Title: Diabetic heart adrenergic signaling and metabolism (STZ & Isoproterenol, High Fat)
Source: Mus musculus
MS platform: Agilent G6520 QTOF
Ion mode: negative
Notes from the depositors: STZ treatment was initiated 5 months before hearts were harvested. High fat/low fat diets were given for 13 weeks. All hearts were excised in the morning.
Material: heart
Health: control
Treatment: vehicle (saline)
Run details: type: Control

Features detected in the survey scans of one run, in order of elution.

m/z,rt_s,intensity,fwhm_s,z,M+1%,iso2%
138.971,1291,1.7e3,28,-,-,-
734.016,1291,1.6e3,23,-,-,-
563.940,1291,1.6e3,17,-,-,-
450.995,1292,3.6e3,29,-,-,-
1066.080,1292,2.0e3,19,1,48,-
703.046,1292,1.6e3,22,1,27,-
426.977,1294,2.5e3,4,-,-,-
449.996,1294,1.1e3,26,-,-,-
524.922,1296,2.0e3,12,-,-,-
442.933,1296,1.3e3,32,-,-,-
135.885,1299,2.4e3,9,-,-,-
136.924,1299,2.1e3,9,-,-,-
428.960,1299,1.3e3,10,-,-,-
132.892,1299,1.1e3,9,-,-,-
159.883,1300,2.8e3,11,-,-,-
270.875,1300,1.8e3,10,-,-,-
117.921,1300,1.4e3,10,-,-,-
137.882,1300,1.2e3,7,-,-,-
405.981,1300,9.6e2,9,-,-,-
114.925,1300,9.0e2,10,-,-,-
274.867,1301,4.2e3,13,-,-,-
192.900,1301,3.3e3,12,-,-,-
174.889,1301,1.3e3,8,-,-,-
376.841,1301,8.4e2,7,-,-,-
428.817,1302,1.4e3,13,1,34,31
332.839,1305,9.5e2,23,-,-,-
357.064,1306,1.9e3,12,-,-,-
637.090,1307,1.5e3,5,-,-,-
388.975,1307,1.1e3,6,-,-,-
285.060,1308,1.2e3,7,-,-,-
173.045,1308,1.2e3,7,-,-,-
114.996,1308,1.1e3,8,-,-,-
389.058,1308,1.1e3,9,-,-,-
124.000,1308,9.0e2,24,-,-,-
132.021,1309,3.4e3,8,-,-,-
303.070,1309,2.6e3,8,-,-,-
168.019,1309,2.1e3,8,-,-,-
646.088,1309,1.4e3,8,-,-,-
311.033,1309,1.3e3,7,-,-,-
227.054,1309,1.2e3,7,-,-,-
